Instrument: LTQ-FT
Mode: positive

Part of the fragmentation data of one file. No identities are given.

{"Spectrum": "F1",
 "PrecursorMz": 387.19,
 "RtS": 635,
 "ions": [[195.99, 15], [212.98, 100]]}

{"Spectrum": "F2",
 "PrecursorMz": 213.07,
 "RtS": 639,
 "ions": [[195.06, 22], [195.95, 100]]}

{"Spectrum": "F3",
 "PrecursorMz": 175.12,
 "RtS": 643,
 "ions": [[59.82, 55], [69.93, 8], [111.97, 7], [114.06, 4], [115.92, 57], [129.98, 38], [139.96, 4], [157.01, 75], [157.98, 100]]}

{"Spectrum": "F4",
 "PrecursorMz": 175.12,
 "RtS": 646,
 "ions": [[59.80, 52], [69.91, 6], [71.85, 2], [111.95, 4], [114.05, 3], [115.86, 62], [130.02, 39], [139.91, 4], [156.98, 86], [158.01, 100]]}

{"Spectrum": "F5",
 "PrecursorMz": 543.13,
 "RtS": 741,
 "ions": [[363.17, 18], [381.06, 100]]}

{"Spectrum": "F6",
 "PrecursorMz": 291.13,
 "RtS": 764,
 "ions": [[156.98, 3], [157.94, 3], [175.01, 100], [231.13, 3], [256.01, 3], [274.16, 3]]}

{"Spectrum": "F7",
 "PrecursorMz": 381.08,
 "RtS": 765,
 "ions": [[200.96, 69], [208.30, 3], [209.12, 2], [219.01, 100], [288.97, 9], [289.99, 6], [290.61, 9], [297.14, 3], [298.73, 4]]}

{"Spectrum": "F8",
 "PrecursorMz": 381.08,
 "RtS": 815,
 "ions": [[188.93, 2], [200.92, 27], [201.98, 2], [213.21, 3], [218.91, 37], [232.95, 3], [246.89, 4], [251.01, 7], [266.46, 3], [274.90, 14], [291.07, 4], [318.94, 9], [335.94, 10], [336.99, 48], [345.09, 18], [362.95, 100]]}

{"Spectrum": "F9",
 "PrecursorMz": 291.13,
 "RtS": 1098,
 "ions": [[157.09, 2], [175.10, 100], [231.05, 4]]}

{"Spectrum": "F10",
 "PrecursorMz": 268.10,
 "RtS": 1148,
 "ions": [[135.90, 100]]}

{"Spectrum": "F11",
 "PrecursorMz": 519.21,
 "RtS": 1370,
 "ions": [[195.36, 77], [444.27, 50], [472.81, 63], [501.20, 100], [503.20, 30]]}

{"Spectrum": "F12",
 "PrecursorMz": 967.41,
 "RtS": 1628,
 "ions": [[966.54, 17], [967.40, 100]]}

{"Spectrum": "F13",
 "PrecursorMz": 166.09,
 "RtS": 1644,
 "ions": [[119.91, 100], [148.96, 5]]}

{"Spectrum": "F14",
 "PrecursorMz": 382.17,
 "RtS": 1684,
 "ions": [[184.02, 3], [201.99, 8], [220.12, 100], [308.41, 3], [364.26, 6]]}

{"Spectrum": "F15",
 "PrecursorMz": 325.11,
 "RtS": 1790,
 "ions": [[212.16, 3], [268.15, 100], [269.14, 22], [288.98, 3]]}

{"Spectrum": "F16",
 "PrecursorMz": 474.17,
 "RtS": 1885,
 "ions": [[327.19, 100], [345.24, 18], [456.19, 13]]}

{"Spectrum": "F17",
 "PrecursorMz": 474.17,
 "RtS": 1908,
 "ions": [[327.13, 100], [345.24, 19], [456.33, 13]]}

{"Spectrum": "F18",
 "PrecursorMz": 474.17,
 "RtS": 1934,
 "ions": [[327.15, 100], [345.13, 18], [456.23, 15]]}

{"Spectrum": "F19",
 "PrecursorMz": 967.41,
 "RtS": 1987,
 "ions": [[967.41, 100]]}

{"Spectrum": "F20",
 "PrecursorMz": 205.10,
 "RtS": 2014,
 "ions": [[187.99, 100]]}

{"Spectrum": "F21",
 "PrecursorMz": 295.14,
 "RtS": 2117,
 "ions": [[119.95, 21], [144.97, 3], [162.79, 4], [165.98, 100], [232.11, 3], [248.97, 5], [277.14, 4], [278.24, 6]]}

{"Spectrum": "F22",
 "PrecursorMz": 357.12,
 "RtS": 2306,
 "ions": [[144.95, 3], [176.95, 100], [195.03, 12], [338.95, 57]]}

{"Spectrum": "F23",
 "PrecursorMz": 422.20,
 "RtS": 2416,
 "ions": [[146.79, 4], [161.10, 10], [165.07, 12], [207.02, 29], [223.56, 2], [224.99, 86], [242.89, 100], [387.12, 3], [404.76, 4]]}

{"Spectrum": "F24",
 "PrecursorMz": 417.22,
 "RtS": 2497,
 "ions": [[147.11, 5], [217.18, 2], [226.06, 2], [235.16, 9], [253.08, 14], [270.16, 11], [288.33, 3], [338.21, 3], [345.25, 2], [353.14, 2], [354.15, 5], [363.27, 19], [364.23, 4], [381.21, 32], [382.20, 21], [399.22, 100], [400.31, 8]]}

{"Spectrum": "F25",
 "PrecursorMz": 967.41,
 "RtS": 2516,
 "ions": [[691.67, 1], [801.49, 1], [883.14, 1], [944.30, 2], [945.46, 1], [948.40, 1], [951.32, 2], [967.41, 100]]}

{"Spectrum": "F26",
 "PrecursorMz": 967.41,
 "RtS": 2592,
 "ions": [[764.80, 1], [871.74, 1], [919.80, 1], [928.84, 1], [967.42, 100]]}

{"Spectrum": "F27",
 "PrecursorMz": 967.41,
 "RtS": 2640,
 "ions": [[674.80, 1], [699.79, 1], [798.47, 1], [946.97, 1], [950.77, 1], [967.44, 100]]}

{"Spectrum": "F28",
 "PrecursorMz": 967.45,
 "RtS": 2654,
 "ions": [[829.59, 1], [850.46, 1], [887.05, 1], [892.48, 1], [895.59, 1], [940.95, 1], [942.26, 1], [945.88, 1], [967.45, 100]]}

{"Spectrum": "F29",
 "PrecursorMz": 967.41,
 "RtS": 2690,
 "ions": [[588.78, 1], [668.53, 1], [703.87, 2], [850.37, 1], [851.50, 1], [859.75, 1], [868.30, 1], [899.93, 1], [908.47, 1], [919.42, 1], [949.11, 2], [950.96, 2], [967.44, 100]]}

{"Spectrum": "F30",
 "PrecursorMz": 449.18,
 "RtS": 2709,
 "ions": [[287.13, 100], [319.25, 3]]}
